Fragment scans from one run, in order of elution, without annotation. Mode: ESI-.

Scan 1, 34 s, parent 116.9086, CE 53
m/z, RA [%]
99.927, 100
73.029, 13
58.936, 7

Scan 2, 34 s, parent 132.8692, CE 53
m/z, RA [%]
132.869, 100
89.628, 26
116.020, 26
55.076, 25
53.586, 24

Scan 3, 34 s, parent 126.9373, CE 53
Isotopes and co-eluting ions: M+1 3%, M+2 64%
m/z, RA [%]
116.664, 100

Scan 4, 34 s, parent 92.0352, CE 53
m/z, RA [%]
92.035, 100
80.421, 67
78.544, 62
64.312, 59
78.208, 58
82.737, 58
51.014, 58

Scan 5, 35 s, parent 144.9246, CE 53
m/z, RA [%]
65.971, 100
123.722, 98
135.584, 98
55.874, 84
63.200, 82

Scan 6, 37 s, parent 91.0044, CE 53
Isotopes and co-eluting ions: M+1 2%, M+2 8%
m/z, RA [%]
79.090, 100
53.940, 87
68.996, 86
85.012, 85
56.955, 84
58.938, 77
71.957, 76
79.022, 72
70.102, 71
56.003, 68

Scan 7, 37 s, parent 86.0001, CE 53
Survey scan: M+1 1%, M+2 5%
m/z, RA [%]
86.000, 100
72.681, 18
53.920, 16
68.032, 15
54.094, 13

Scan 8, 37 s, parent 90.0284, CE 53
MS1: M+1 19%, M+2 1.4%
m/z, RA [%]
90.029, 100
75.469, 23
74.752, 20
58.156, 19

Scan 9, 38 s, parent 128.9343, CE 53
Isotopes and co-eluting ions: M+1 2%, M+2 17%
m/z, RA [%]
79.953, 100
65.264, 82
65.248, 81
50.478, 80
51.358, 73
76.727, 71
50.626, 70
51.050, 65

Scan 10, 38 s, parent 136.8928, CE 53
m/z, RA [%]
91.973, 100
136.893, 77
91.978, 62

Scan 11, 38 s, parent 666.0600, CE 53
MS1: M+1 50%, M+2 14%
m/z, RA [%]
184.042, 100
99.927, 77
303.238, 72
595.509, 70
429.874, 68
331.027, 67

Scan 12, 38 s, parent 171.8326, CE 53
m/z, RA [%]
117.173, 100
61.010, 83
90.167, 78
114.021, 75
57.689, 75

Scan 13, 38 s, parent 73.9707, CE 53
m/z, RA [%]
63.512, 100
53.894, 92

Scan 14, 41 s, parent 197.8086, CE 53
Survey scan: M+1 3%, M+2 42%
m/z, RA [%]
86.150, 100
81.923, 96
68.589, 95
161.899, 93
81.612, 92
105.626, 91
74.570, 91
68.285, 85
194.164, 83
51.805, 73

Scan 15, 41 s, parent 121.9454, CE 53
m/z, RA [%]
61.988, 100
91.975, 89
112.820, 31
111.248, 31
65.401, 26
57.828, 24
55.755, 23
52.682, 23
83.065, 23
67.446, 22
53.212, 22
57.132, 21
51.545, 19
51.484, 18

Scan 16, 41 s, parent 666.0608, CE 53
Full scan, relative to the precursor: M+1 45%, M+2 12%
m/z, RA [%]
91.973, 100
421.428, 79
305.258, 78
129.166, 73
389.883, 71
264.196, 65
95.928, 63
50.065, 48

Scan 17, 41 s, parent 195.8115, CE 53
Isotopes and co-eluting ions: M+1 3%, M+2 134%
m/z, RA [%]
160.843, 100
177.812, 39
78.549, 34
94.319, 34
63.136, 28

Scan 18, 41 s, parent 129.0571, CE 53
m/z, RA [%]
91.977, 100
91.972, 51
85.015, 41
87.041, 41
99.926, 39

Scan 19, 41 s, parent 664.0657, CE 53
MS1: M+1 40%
m/z, RA [%]
218.232, 100
142.070, 99
425.378, 97
247.303, 96
109.979, 94
621.867, 92
133.031, 92
240.278, 88

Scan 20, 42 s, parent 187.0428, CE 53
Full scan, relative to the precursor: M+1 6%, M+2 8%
m/z, RA [%]
72.605, 100
168.237, 94
75.968, 92
140.665, 88
134.685, 88
68.975, 85
65.349, 84
69.074, 83
63.362, 80
50.606, 75

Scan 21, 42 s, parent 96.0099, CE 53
m/z, RA [%]
50.003, 100
68.014, 89
60.947, 58
82.174, 57
74.240, 56
70.184, 54
51.311, 52

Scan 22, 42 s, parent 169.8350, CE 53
m/z, RA [%]
134.867, 100
75.228, 59
89.350, 54
76.190, 53
54.438, 43

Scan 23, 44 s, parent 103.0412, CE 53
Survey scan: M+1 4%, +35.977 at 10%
m/z, RA [%]
89.702, 100
62.562, 100
64.052, 100
62.089, 96

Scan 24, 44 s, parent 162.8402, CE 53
m/z, RA [%]
56.339, 100
74.413, 100
154.555, 94
54.082, 85
57.925, 85

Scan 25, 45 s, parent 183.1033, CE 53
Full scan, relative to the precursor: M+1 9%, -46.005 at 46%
m/z, RA [%]
183.103, 100
69.035, 92
111.047, 16
148.843, 13
153.017, 12
118.872, 12
169.104, 12

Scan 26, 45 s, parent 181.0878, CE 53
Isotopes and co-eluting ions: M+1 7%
m/z, RA [%]
137.098, 100
53.927, 13
81.074, 13
57.996, 13

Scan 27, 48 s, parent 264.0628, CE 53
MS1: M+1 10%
m/z, RA [%]
91.977, 100
184.106, 79
91.972, 73
243.233, 62

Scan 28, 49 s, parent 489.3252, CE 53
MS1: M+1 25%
m/z, RA [%]
96.961, 100
79.958, 26
489.326, 25
95.953, 12
409.368, 3

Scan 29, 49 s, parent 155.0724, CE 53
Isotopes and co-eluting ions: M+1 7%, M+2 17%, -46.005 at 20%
m/z, RA [%]
69.035, 100
155.073, 51
100.087, 22
103.600, 21
58.635, 17
53.796, 17
54.373, 16
53.792, 16

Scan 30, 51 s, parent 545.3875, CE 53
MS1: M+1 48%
m/z, RA [%]
96.961, 100
91.977, 86
442.909, 46
91.972, 43
352.889, 38
260.779, 36
250.753, 33
55.024, 30
63.040, 29

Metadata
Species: Rattus norvegicus
MS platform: Thermo Q Exactive Orbitrap
Treatment: vehicle (saline)
Time: 3 weeks treatment
Health: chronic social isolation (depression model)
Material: serum
Sample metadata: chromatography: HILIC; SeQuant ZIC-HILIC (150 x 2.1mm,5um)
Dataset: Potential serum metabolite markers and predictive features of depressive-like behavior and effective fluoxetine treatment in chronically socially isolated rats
